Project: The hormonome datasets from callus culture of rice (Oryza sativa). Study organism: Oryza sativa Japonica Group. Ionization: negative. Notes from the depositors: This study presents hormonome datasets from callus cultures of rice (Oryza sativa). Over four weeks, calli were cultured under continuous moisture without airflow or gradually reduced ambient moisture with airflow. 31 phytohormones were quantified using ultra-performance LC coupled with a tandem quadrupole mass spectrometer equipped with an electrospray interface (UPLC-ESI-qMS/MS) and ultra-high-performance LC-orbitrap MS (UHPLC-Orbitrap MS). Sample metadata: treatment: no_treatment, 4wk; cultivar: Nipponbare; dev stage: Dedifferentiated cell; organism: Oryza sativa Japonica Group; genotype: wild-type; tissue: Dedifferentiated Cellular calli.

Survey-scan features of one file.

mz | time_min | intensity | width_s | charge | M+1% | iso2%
291.135 | 6.08 | 3.2e4 | 5 | - | - | -
291.091 | 6.10 | 1.4e5 | 9 | - | - | -
289.076 | 6.11 | 4.7e4 | 5 | - | - | -
290.988 | 6.13 | 1.7e3 | 5 | - | - | -
291.172 | 6.16 | 1.1e5 | 4 | - | - | -
289.166 | 6.17 | 6.4e6 | 4 | - | - | -
291.181 | 6.17 | 2.8e5 | 5 | - | - | -
289.149 | 6.21 | 8.6e4 | 8 | - | - | -
289.182 | 6.27 | 4.0e3 | 4 | - | - | -
291.164 | 6.32 | 8.9e4 | 4 | - | - | -
291.099 | 6.32 | 1.6e4 | 8 | - | - | -
291.063 | 6.33 | 1.3e4 | 6 | - | - | -
289.113 | 6.35 | 3.2e5 | 5 | - | - | -
291.136 | 6.36 | 9.1e3 | 8 | - | - | -
291.117 | 6.36 | 3.7e3 | 6 | - | - | -
289.076 | 6.38 | 1.5e5 | 5 | - | - | -
291.181 | 6.40 | 3.8e5 | 5 | - | - | -
289.039 | 6.43 | 3.0e3 | 2 | - | - | -
291.145 | 6.43 | 2.8e5 | 8 | - | - | -
289.140 | 6.44 | 6.4e3 | 8 | - | - | -
289.012 | 6.45 | 4.9e3 | 16 | - | - | -
289.201 | 6.45 | 2.4e3 | 3 | - | - | -
291.091 | 6.46 | 8.1e5 | 6 | - | - | -
289.166 | 6.47 | 2.8e6 | 16 | - | - | -
289.104 | 6.53 | 8.9e3 | 5 | - | - | -
291.127 | 6.54 | 2.1e3 | 3 | - | - | -
291.161 | 6.54 | 1.4e3 | 4 | - | - | -
289.051 | 6.57 | 8.0e4 | 8 | - | - | -
291.160 | 6.62 | 1.5e3 | 2 | - | - | -
289.223 | 6.63 | 2.7e3 | 2 | - | - | -
289.076 | 6.66 | 1.4e4 | 9 | - | - | -
289.039 | 6.66 | 3.7e3 | 10 | - | - | -
291.181 | 6.67 | 3.8e5 | 10 | - | - | -
289.130 | 6.69 | 6.0e5 | 5 | - | - | -
291.083 | 6.70 | 3.6e3 | 6 | - | - | -
289.139 | 6.72 | 6.8e3 | 3 | - | - | -
291.063 | 6.73 | 9.1e3 | 8 | - | - | -
291.054 | 6.73 | 7.9e3 | 9 | - | - | -
291.160 | 6.74 | 2.4e3 | 10 | - | - | -
291.164 | 6.75 | 1.6e3 | 5 | - | - | -
289.120 | 6.81 | 9.4e3 | 6 | - | - | -
290.988 | 6.84 | 1.7e3 | 11 | - | - | -
289.112 | 6.84 | 1.8e5 | 6 | - | - | -
291.096 | 6.87 | 4.5e5 | 6 | - | - | -
289.083 | 6.90 | 2.5e6 | 5 | - | - | -
291.072 | 6.91 | 1.7e4 | 6 | - | - | -
291.055 | 6.93 | 5.2e4 | 5 | - | - | -
291.145 | 6.94 | 2.8e5 | 6 | - | - | -
289.012 | 6.98 | 9.0e3 | 11 | - | - | -
289.142 | 6.98 | 2.5e3 | 2 | - | - | -
291.109 | 6.99 | 6.4e4 | 18 | - | - | -
289.152 | 7.01 | 1.1e4 | 4 | - | - | -
291.181 | 7.02 | 5.1e5 | 5 | - | - | -
289.179 | 7.03 | 7.6e3 | 9 | - | - | -
291.082 | 7.04 | 2.7e3 | 4 | - | - | -
291.046 | 7.04 | 2.6e3 | 7 | - | - | -
289.121 | 7.05 | 7.2e3 | 12 | - | - | -
289.092 | 7.09 | 7.2e4 | 6 | - | - | -
291.063 | 7.14 | 5.3e3 | 15 | - | - | -
290.988 | 7.15 | 1.9e3 | 5 | - | - | -
291.091 | 7.18 | 1.2e5 | 8 | - | - | -
289.083 | 7.18 | 4.0e5 | 6 | - | - | -
291.055 | 7.19 | 6.8e4 | 5 | - | - | -
291.145 | 7.20 | 3.0e5 | 11 | - | - | -
289.051 | 7.22 | 1.4e4 | 5 | - | - | -
289.112 | 7.23 | 4.2e4 | 5 | - | - | -
289.179 | 7.23 | 2.5e4 | 6 | - | - | -
289.062 | 7.23 | 2.0e4 | 30 | - | - | -
289.166 | 7.25 | 4.4e6 | 5 | - | - | -
291.099 | 7.26 | 2.1e5 | 5 | - | - | -
291.171 | 7.26 | 7.8e4 | 5 | - | - | -
289.039 | 7.29 | 1.1e4 | 5 | - | - | -
291.012 | 7.29 | 8.0e3 | 8 | - | - | -
290.988 | 7.33 | 1.6e3 | 5 | - | - | -
291.127 | 7.37 | 2.1e3 | 4 | - | - | -
289.093 | 7.37 | 7.3e4 | 6 | - | - | -
291.036 | 7.38 | 1.3e3 | 2 | - | - | -
291.045 | 7.39 | 2.5e3 | 5 | - | - | -
289.130 | 7.42 | 2.1e6 | 7 | - | - | -
291.135 | 7.43 | 5.7e4 | 6 | - | - | -
289.116 | 7.45 | 1.1e4 | 3 | - | - | -
291.159 | 7.46 | 3.8e3 | 3 | - | - | -
289.040 | 7.48 | 3.6e3 | 3 | - | - | -
291.145 | 7.48 | 4.7e5 | 5 | - | - | -
141.039 | 7.52 | 7.2e2 | 3 | - | - | -
137.049 | 7.53 | 4.4e3 | 4 | - | - | -
137.052 | 7.53 | 3.6e3 | 4 | - | - | -
141.056 | 7.55 | 2.1e4 | 11 | - | - | -
137.036 | 7.56 | 2.9e3 | 4 | - | - | -
141.092 | 7.57 | 9.1e3 | 10 | - | - | -
137.061 | 7.59 | 3.3e3 | 15 | - | - | -
140.986 | 7.60 | 3.0e4 | 16 | - | - | -
141.017 | 7.60 | 2.8e4 | 12 | - | - | -
137.004 | 7.62 | 1.4e3 | 8 | - | - | -
141.050 | 7.63 | 4.8e3 | 8 | - | - | -
140.983 | 7.63 | 1.1e3 | 8 | - | - | -
137.020 | 7.65 | 6.7e3 | 7 | - | - | -
137.036 | 7.65 | 2.9e3 | 8 | - | - | -
136.991 | 7.70 | 2.5e3 | 10 | - | - | -
141.038 | 7.72 | 8.9e2 | 8 | - | - | -
140.994 | 7.74 | 8.0e2 | 2 | - | - | -
137.028 | 7.75 | 1.0e3 | 5 | - | - | -
137.097 | 7.76 | 1.3e3 | 4 | - | - | -
141.031 | 7.77 | 3.8e3 | 27 | - | - | -
141.056 | 7.78 | 1.6e4 | 5 | - | - | -
140.994 | 7.81 | 6.7e2 | 2 | - | - | -
137.024 | 7.83 | 1.5e5 | 48 | - | - | -
141.075 | 7.83 | 1.7e3 | 3 | - | - | -
140.986 | 7.86 | 3.1e4 | 11 | - | - | -
141.018 | 7.89 | 2.5e4 | 15 | - | - | -
137.036 | 7.94 | 3.0e3 | 12 | - | - | -
136.974 | 7.95 | 1.2e3 | 5 | - | - | -
141.044 | 7.96 | 2.2e3 | 2 | - | - | -
140.994 | 7.96 | 6.9e2 | 2 | - | - | -
137.061 | 8.00 | 5.3e3 | 14 | - | - | -
141.050 | 8.00 | 7.5e5 | 7 | - | - | -
141.067 | 8.03 | 1.4e3 | 2 | - | - | -
140.983 | 8.03 | 1.2e3 | 10 | - | - | -
141.039 | 8.03 | 1.2e3 | 4 | - | - | -
141.031 | 8.05 | 3.2e3 | 5 | - | - | -
137.036 | 8.07 | 2.3e3 | 3 | - | - | -
137.019 | 8.09 | 6.6e2 | 3 | - | - | -
137.030 | 8.10 | 7.0e2 | 6 | - | - | -
137.044 | 8.17 | 8.9e2 | 7 | - | - | -
137.036 | 8.18 | 2.7e3 | 8 | - | - | -
141.031 | 8.18 | 3.3e3 | 6 | - | - | -
141.019 | 8.24 | 1.9e4 | 49 | - | - | -
141.038 | 8.25 | 6.1e3 | 7 | - | - | -
137.097 | 8.26 | 2.4e3 | 4 | - | - | -
141.050 | 8.27 | 1.9e4 | 7 | - | - | -
136.999 | 8.29 | 6.6e2 | 2 | - | - | -
141.092 | 8.30 | 1.2e4 | 16 | - | - | -
141.056 | 8.37 | 1.9e4 | 7 | - | - | -
141.031 | 8.37 | 3.6e3 | 10 | - | - | -
137.044 | 8.42 | 6.9e2 | 6 | - | - | -
136.999 | 8.42 | 9.1e2 | 10 | - | - | -
137.036 | 8.44 | 3.2e3 | 24 | - | - | -
137.049 | 8.44 | 1.3e3 | 5 | - | - | -
137.052 | 8.46 | 9.2e2 | 4 | - | - | -
141.002 | 8.50 | 1.4e3 | 10 | - | - | -
137.097 | 8.57 | 1.4e3 | 11 | - | - | -
136.991 | 8.58 | 1.8e3 | 31 | - | - | -
140.986 | 8.60 | 2.8e4 | 6 | - | - | -
141.038 | 8.61 | 4.0e3 | 5 | - | - | -
141.031 | 8.61 | 3.7e3 | 15 | - | - | -
141.092 | 8.62 | 1.4e4 | 8 | - | - | -
141.050 | 8.64 | 5.6e3 | 7 | - | - | -
137.024 | 8.65 | 1.0e5 | 21 | - | - | -
140.986 | 8.67 | 3.1e4 | 3 | - | - | -
347.161 | 8.72 | 2.1e4 | 3 | - | - | -
347.099 | 8.73 | 5.3e4 | 4 | - | - | -
349.106 | 8.75 | 3.1e4 | 3 | - | - | -
347.135 | 8.75 | 4.4e5 | 6 | - | - | -
349.187 | 8.81 | 1.6e7 | 5 | - | - | -
347.089 | 8.83 | 5.7e5 | 6 | - | - | -
347.190 | 8.85 | 7.4e3 | 9 | - | - | -
349.151 | 8.87 | 6.7e5 | 9 | - | - | -
347.172 | 8.92 | 9.1e5 | 6 | - | - | -
347.056 | 8.95 | 3.6e3 | 6 | - | - | -
349.132 | 8.96 | 5.3e3 | 3 | - | - | -
347.148 | 8.99 | 3.7e3 | 3 | - | - | -
347.154 | 9.02 | 1.1e4 | 15 | - | - | -
347.190 | 9.02 | 4.7e4 | 5 | - | - | -
349.187 | 9.03 | 3.0e6 | 6 | - | - | -
347.099 | 9.03 | 6.8e3 | 19 | - | - | -
349.163 | 9.04 | 1.3e6 | 5 | - | - | -
346.995 | 9.07 | 8.6e4 | 48 | - | - | -
347.080 | 9.11 | 1.8e3 | 3 | - | - | -
347.135 | 9.15 | 4.2e5 | 6 | - | - | -
349.133 | 9.17 | 7.8e3 | 2 | - | - | -
347.154 | 9.18 | 8.5e3 | 14 | - | - | -
347.109 | 9.18 | 5.6e3 | 4 | - | - | -
347.226 | 9.18 | 2.1e3 | 4 | - | - | -
349.095 | 9.19 | 4.2e4 | 5 | - | - | -
347.117 | 9.20 | 4.1e3 | 3 | - | - | -
349.133 | 9.21 | 6.2e3 | 3 | - | - | -
347.190 | 9.21 | 2.3e4 | 5 | - | - | -
349.051 | 9.22 | 2.4e3 | 9 | - | - | -
347.145 | 9.30 | 1.8e4 | 6 | - | - | -
347.038 | 9.33 | 2.8e3 | 4 | - | - | -
349.206 | 9.36 | 4.4e3 | 5 | - | - | -
347.126 | 9.39 | 4.6e5 | 6 | - | - | -
349.105 | 9.39 | 3.2e4 | 10 | - | - | -
349.132 | 9.39 | 1.6e4 | 7 | - | - | -
349.177 | 9.41 | 1.2e4 | 6 | - | - | -
347.172 | 9.41 | 4.9e5 | 9 | - | - | -
347.135 | 9.44 | 4.7e5 | 6 | - | - | -
349.115 | 9.44 | 4.8e4 | 6 | - | - | -
349.187 | 9.45 | 1.9e5 | 6 | - | - | -
347.080 | 9.48 | 2.1e3 | 5 | - | - | -
347.154 | 9.48 | 9.0e3 | 5 | - | - | -
347.039 | 9.48 | 3.2e3 | 3 | - | - | -
349.051 | 9.49 | 2.0e3 | 2 | - | - | -
347.226 | 9.49 | 1.8e3 | 3 | - | - | -
178.999 | 9.53 | 4.4e3 | 39 | - | - | -
179.066 | 9.53 | 6.9e2 | 2 | - | - | -
174.049 | 9.55 | 1.3e3 | 9 | - | - | -
174.078 | 9.57 | 6.9e2 | 2 | - | - | -
179.083 | 9.60 | 1.4e4 | 7 | - | - | -
179.088 | 9.63 | 1.6e4 | 6 | - | - | -
